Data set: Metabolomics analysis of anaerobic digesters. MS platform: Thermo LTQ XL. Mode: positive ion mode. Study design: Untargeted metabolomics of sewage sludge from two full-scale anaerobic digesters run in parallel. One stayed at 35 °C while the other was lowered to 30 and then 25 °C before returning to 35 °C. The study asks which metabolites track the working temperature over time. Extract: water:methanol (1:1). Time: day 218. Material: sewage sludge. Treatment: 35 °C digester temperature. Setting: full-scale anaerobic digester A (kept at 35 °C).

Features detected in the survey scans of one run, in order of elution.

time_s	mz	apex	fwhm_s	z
946	257.968	8.5e3	22	-
947	118.086	2.4e4	28	-
947	166.114	1.5e4	24	-
947	192.052	8.3e3	9	-
947	135.101	8.2e3	14	-
948	146.094	1.9e4	6	-
948	200.032	1.5e4	8	-
948	164.124	1.0e4	7	-
948	164.094	8.3e3	20	-
949	158.996	3.6e5	4	-
949	88.075	1.7e5	131	-
949	191.022	1.3e4	22	-
950	98.975	2.3e4	7	-
950	232.929	9.1e3	12	-
951	196.952	3.0e5	53	-
951	200.019	4.0e4	9	-
951	200.027	3.9e4	34	-
951	200.029	1.2e4	17	-
951	237.944	1.1e4	51	-
951	182.991	9.4e3	10	-
951	297.965	9.3e3	7	-
951	166.116	9.1e3	5	-
952	164.121	1.1e4	21	-
953	130.159	3.1e5	13	1
953	158.012	2.1e5	51	-
953	164.079	1.5e4	38	-
953	320.978	1.1e4	12	-
953	158.996	3.2e5	8	-
953	138.938	1.7e4	38	-
953	223.010	1.0e4	28	-
953	175.001	9.7e3	12	-
953	502.373	9.2e3	13	-
953	207.993	7.5e3	11	-
954	81.987	4.7e4	30	-
954	98.975	4.1e4	6	-
954	112.895	2.1e4	8	-
954	105.042	1.5e4	28	-
955	79.990	1.0e4	4	-
956	268.103	1.5e4	12	-
956	463.301	1.4e4	28	-
956	146.099	1.3e4	66	-
956	82.970	1.0e4	36	-
956	158.981	7.7e3	12	-
957	104.107	2.3e4	8	-
957	114.091	2.0e4	37	-
957	200.014	1.3e4	5	-
957	267.171	1.0e4	11	-
957	256.944	9.4e3	7	-
957	243.287	9.1e3	18	-
957	228.493	8.6e3	12	-
958	208.990	2.8e4	22	-
958	146.093	2.0e4	15	-
958	239.106	9.1e3	24	-
958	96.921	8.0e3	15	-
959	277.478	1.4e4	27	-
960	64.015	3.7e5	4	-
960	242.284	6.4e4	167	-
960	200.028	2.8e4	27	-
960	256.954	1.1e4	14	-
961	158.996	3.1e5	4	-
961	112.895	1.6e4	28	-
961	146.094	1.4e4	9	-
962	282.013	9.5e3	15	-
963	165.109	2.6e5	28	-
963	200.019	2.8e4	21	-
963	286.106	1.2e4	12	-
963	192.052	1.2e4	12	-
963	157.999	9.6e3	20	-
963	262.042	9.1e3	16	-
963	222.151	8.4e3	12	-
964	158.996	2.9e5	6	-
964	136.940	1.1e5	160	-
964	180.978	6.0e4	54	-
965	256.951	1.7e4	11	-
966	197.955	8.5e3	11	-
967	198.185	3.2e4	93	-
967	200.014	1.4e4	10	-
967	257.968	1.1e4	12	-
967	193.142	9.7e3	14	-
967	83.060	9.3e3	32	-
968	287.116	9.2e4	41	1
968	120.966	3.9e4	40	-
968	98.975	3.6e4	7	-
968	370.295	1.9e4	4	-
968	104.992	1.6e4	7	-
968	139.991	1.4e4	22	-
968	202.055	1.3e4	8	-
968	256.945	1.1e4	13	-
968	69.044	9.7e3	6	-
968	218.974	7.7e3	12	-
969	87.091	1.0e5	20	-
969	77.071	2.6e4	5	-
969	199.180	1.3e4	25	-
969	301.007	8.5e3	13	-
969	114.091	2.4e4	12	-
969	286.108	1.1e4	4	-
969	232.929	8.2e3	8	-
970	435.252	1.2e4	9	-
971	64.015	3.6e5	9	-
971	146.094	1.6e4	6	-
971	61.047	1.4e4	35	-
971	243.287	1.2e4	45	-
971	502.373	1.1e4	19	-
972	118.086	2.4e4	14	-
972	268.097	1.6e4	15	-
972	237.944	1.2e4	4	-
973	356.472	9.4e3	12	-
974	165.109	2.3e5	6	-
974	96.921	1.0e4	16	-
974	166.116	9.2e3	17	-
974	167.110	9.1e3	6	-
975	99.091	8.8e3	26	-
977	98.975	2.8e4	13	-
977	164.103	2.2e4	18	-
977	414.321	1.7e4	30	-
977	100.112	1.0e4	11	-
977	158.996	3.5e5	18	-
977	307.488	9.5e3	6	-
978	90.525	1.0e4	12	-
978	354.906	9.1e3	22	-
978	256.954	9.0e3	7	-
979	287.116	8.9e4	20	-
979	200.018	2.4e4	10	-
979	325.072	1.7e4	10	-
980	164.114	5.1e4	5	-
980	144.982	4.9e4	70	-
980	120.966	4.3e4	29	-
980	124.086	1.9e4	42	-
980	198.950	1.7e4	55	-
980	117.113	1.1e4	61	-
980	205.998	9.6e3	9	-
980	191.022	8.6e3	19	-
980	261.047	8.5e3	10	-
981	87.091	1.0e5	19	-
981	150.094	1.2e4	12	-
982	158.985	2.5e4	11	-
982	286.121	1.3e4	38	-
982	259.060	1.3e4	14	-
982	286.105	1.0e4	15	-
983	88.075	1.4e5	150	-
983	325.072	1.8e4	10	-
984	157.974	1.1e4	33	-
985	146.094	1.8e4	17	-
985	302.305	8.5e3	25	-
986	297.965	1.1e4	30	-
986	141.113	7.8e3	13	-
986	474.975	1.1e4	12	-
986	168.122	1.1e4	29	-
986	200.032	9.9e3	11	-
986	201.019	9.4e3	8	-
987	165.109	2.2e5	5	-
987	200.996	1.5e4	30	-
987	159.999	9.7e3	10	-
988	164.106	6.0e4	14	-
988	98.975	2.3e4	10	-
988	176.139	1.9e4	20	-
988	184.990	1.5e4	67	-
989	268.097	2.5e4	16	-
989	158.985	2.1e4	14	-
989	207.159	1.4e4	31	-
989	307.488	1.1e4	14	-
989	207.992	9.4e3	12	-
990	326.067	1.5e4	21	-
992	200.018	2.1e4	25	-
992	124.086	1.8e4	37	-
993	105.042	1.1e4	26	-
994	98.975	2.4e4	4	-
994	163.132	1.3e4	33	-
994	261.047	8.1e3	4	-
994	112.895	2.0e4	32	-
994	107.055	8.4e3	11	-
995	200.014	1.2e4	19	-
995	114.892	8.5e3	29	-
995	59.062	8.1e3	10	-
996	158.996	2.3e5	20	-
996	98.975	2.9e4	12	-
997	64.015	3.3e5	5	-
999	479.276	2.4e4	24	-
999	455.347	1.0e4	56	-
999	240.015	9.0e3	11	-
1000	81.987	4.4e4	59	-
1000	523.302	1.7e4	100	-
1000	164.120	1.3e4	16	-
1001	286.107	1.2e4	12	-
1001	277.104	8.8e3	8	-
1001	139.991	8.7e3	35	-
1001	502.373	7.7e3	4	-
1002	155.154	1.5e4	6	-
1002	157.975	9.8e3	7	-
1002	61.047	9.6e3	21	-
1002	158.153	7.5e3	13	-
1002	146.093	3.3e4	11	-
1002	182.947	1.5e4	27	-
1002	277.478	1.3e4	7	-
1002	474.974	1.0e4	21	-
1003	101.071	4.6e4	139	-
1003	256.939	3.3e4	8	-
1003	325.073	1.8e4	19	-
1003	358.368	8.7e3	41	-
1003	257.968	7.6e3	9	-
1004	323.954	1.4e4	30	-
1004	199.005	1.2e4	37	-
1004	99.091	9.1e3	13	-
1005	59.062	9.0e3	12	-
1005	96.921	8.3e3	7	-
1006	98.975	2.3e4	13	-
1006	146.099	1.3e4	43	-
1007	167.110	8.9e3	8	-
1008	326.068	1.8e4	11	-
1008	164.123	9.6e3	7	-
1008	256.954	8.8e3	18	-
1008	200.008	7.8e3	10	-
1009	165.109	2.4e5	26	-
1009	168.122	1.2e4	19	-
1010	220.021	1.2e4	60	-
1010	182.991	2.0e4	18	-
1010	449.216	1.0e4	11	-
1011	325.072	1.8e4	16	-
1011	77.071	1.7e4	21	-
1011	65.019	1.1e4	9	-
1011	96.921	9.4e3	13	-
1011	159.999	7.7e3	17	-
1012	277.477	8.2e3	26	-
1013	130.159	3.2e5	16	-
1013	223.005	3.6e4	141	-
1014	164.080	1.7e4	29	-
1014	164.140	1.7e4	22	-
1014	256.948	1.1e4	10	-
1014	297.965	1.0e4	11	-
1014	207.993	9.7e3	45	-
1014	199.180	9.6e3	39	-
1014	59.053	8.1e3	19	-
1015	64.015	3.6e5	32	-
1015	164.116	3.1e4	4	-
1015	105.042	1.2e4	11	-
1015	139.990	8.2e3	10	-
1016	158.996	1.6e5	4	-
1016	114.091	2.0e4	31	-
1016	200.018	1.8e4	9	-
1016	146.094	1.4e4	24	-
1017	185.974	1.3e4	27	-
1018	222.152	7.7e3	5	-
1018	256.951	1.2e4	22	-
1018	213.934	9.2e3	5	-
1019	287.117	1.1e5	38	-
1019	200.996	1.3e4	20	-
1019	358.368	1.0e4	93	-
1019	202.027	1.0e4	81	-
1020	204.016	2.4e4	31	-
1020	280.931	8.1e3	6	-
1021	158.996	2.4e5	11	-
1021	74.096	1.9e5	24	-
1021	158.012	1.4e5	57	-
1021	165.965	8.7e4	158	-
1021	167.963	5.2e4	164	-
1021	180.994	3.0e4	66	-
1021	225.002	2.7e4	57	-
1021	183.975	1.8e4	45	-
1021	180.950	1.4e4	21	-
1021	193.143	1.3e4	4	-
1021	411.321	1.3e4	21	-
1021	146.099	1.2e4	15	-
1021	99.091	1.0e4	16	-
1022	59.061	3.7e4	5	-
1022	181.978	3.0e4	80	-
1022	326.068	1.1e4	8	-
1023	268.097	2.7e4	6	-
1023	277.104	7.9e3	13	-
1024	146.980	2.9e4	20	-
1024	164.140	1.2e4	8	-
1024	502.373	9.5e3	20	-
1024	164.093	8.1e3	4	-
1025	298.994	1.2e4	21	-
1025	195.122	1.1e4	17	-
1025	286.122	9.1e3	8	-
1025	163.132	7.9e3	9	-
1026	77.071	2.3e4	4	-
1026	325.072	1.8e4	13	-
1026	523.301	1.2e4	34	-
1026	200.042	1.1e4	12	-
1026	83.060	9.3e3	13	-
1027	164.103	3.2e4	14	-
1027	200.018	1.8e4	21	-
1027	194.582	8.6e3	55	-
1027	255.989	9.1e3	13	-
1028	104.992	1.1e4	89	-
1029	158.996	2.6e5	12	-
1029	124.087	1.4e4	9	-
1030	98.975	2.5e4	7	-
1030	435.250	2.4e4	13	-
1030	223.989	1.2e4	22	-
1030	165.116	9.8e3	7	-
1030	66.149	8.7e3	17	-
1031	356.351	8.7e3	6	-
1032	64.015	3.5e5	8	-
1032	200.027	2.2e4	24	-
1032	82.970	1.2e4	96	-
1032	325.953	7.7e3	8	-
1033	200.019	2.0e4	21	-
1033	286.120	1.9e4	30	-
1033	117.113	9.0e3	12	-
1034	204.995	1.3e5	176	-
1034	287.116	9.8e4	22	-
1034	330.336	9.2e3	9	-
1035	112.895	1.5e4	21	-
1035	77.071	1.9e4	13	-
1035	207.159	1.1e4	27	-
1035	164.971	1.1e4	9	-
1035	449.216	8.5e3	5	-
1036	98.975	1.9e4	12	-
1036	164.120	1.3e4	7	-
1036	213.934	1.2e4	18	-
1037	164.118	2.0e4	28	-
1037	60.045	1.6e4	8	-
1038	163.133	9.7e3	19	-
1038	146.099	8.6e3	5	-
1039	268.098	2.1e4	11	-
1040	164.106	6.6e4	16	-
1040	79.990	1.2e4	5	-
1040	297.965	9.5e3	36	-
1041	104.107	1.4e4	37	-
1041	205.998	1.1e4	30	-
1041	109.076	1.0e4	33	-
1042	77.071	1.6e4	14	-
1043	140.001	3.7e5	5	-
1043	165.109	2.5e5	17	-
1044	117.113	9.1e3	9	-
1044	200.018	1.3e4	13	-
1044	184.990	1.2e4	22	-
1044	213.934	1.2e4	6	-
1045	64.015	3.4e5	9	-
1045	98.975	1.7e4	9	-
1045	176.139	1.4e4	14	-
1045	202.019	1.1e4	24	-
1045	193.142	9.0e3	22	-
1045	81.520	8.4e3	12	-
1045	130.058	8.1e3	6	-
1045	164.140	7.9e3	9	-
1046	325.072	1.8e4	22	-
1047	208.990	4.7e4	114	-
1047	59.061	2.5e4	4	-
1047	131.162	9.2e3	16	-
1048	118.086	2.5e4	52	-
1048	164.124	8.7e3	8	-
1049	166.116	7.9e3	13	-
1050	105.042	1.3e4	35	-
1051	163.968	1.9e5	166	-
1051	158.996	1.8e5	42	-
1051	114.091	1.7e4	36	-
1051	77.004	7.7e3	12	-
1052	449.216	8.3e3	9	-
1052	255.939	8.0e3	6	-
1052	114.892	7.8e3	9	-
1053	168.122	9.0e3	31	-
1053	74.096	1.9e5	53	-
1053	200.018	1.6e4	22	-
1053	220.919	9.1e3	17	-
1053	200.042	7.7e3	15	-
1054	286.120	1.4e4	10	-
1054	167.110	1.2e4	22	-
1054	185.021	8.0e3	9	-
1055	199.005	8.6e3	12	-
1055	164.971	7.6e3	12	-
1057	164.103	2.9e4	11	-
1057	83.060	7.5e3	8	-
1058	183.976	1.5e4	20	-
1059	164.118	2.0e4	4	-
1059	77.071	2.0e4	12	-
1059	286.108	1.7e4	13	-
1059	164.123	1.1e4	7	-
1059	79.990	1.1e4	4	-
1060	227.001	1.7e4	21	-
1060	59.053	7.6e3	22	-
1061	98.975	1.6e4	13	-
1061	64.015	3.1e5	10	-
1061	165.109	2.8e5	6	-
1061	206.991	6.3e4	149	-
1061	166.966	1.5e4	83	-
1061	146.099	1.3e4	19	-
1061	155.154	1.1e4	34	-
1061	261.130	7.6e3	18	-
1062	200.013	8.0e3	10	-
1063	158.986	1.0e4	7	-
1063	200.030	9.5e3	16	-
1063	507.328	7.7e3	28	-
1064	455.347	1.2e4	40	-
1064	302.305	1.1e4	35	-
1065	321.957	2.3e4	14	-
1065	146.094	1.5e4	16	-
1065	141.005	1.1e4	12	-
1065	502.373	9.2e3	18	-
1066	241.528	1.3e4	5	-
1066	193.143	9.4e3	54	-
1067	268.103	1.2e4	21	-
1067	237.944	1.1e4	92	-
1067	60.045	8.6e3	6	-
1070	87.091	1.4e4	9	-
1070	207.993	1.1e4	26	-
1070	306.263	8.8e3	12	-
1070	139.989	8.5e3	34	-
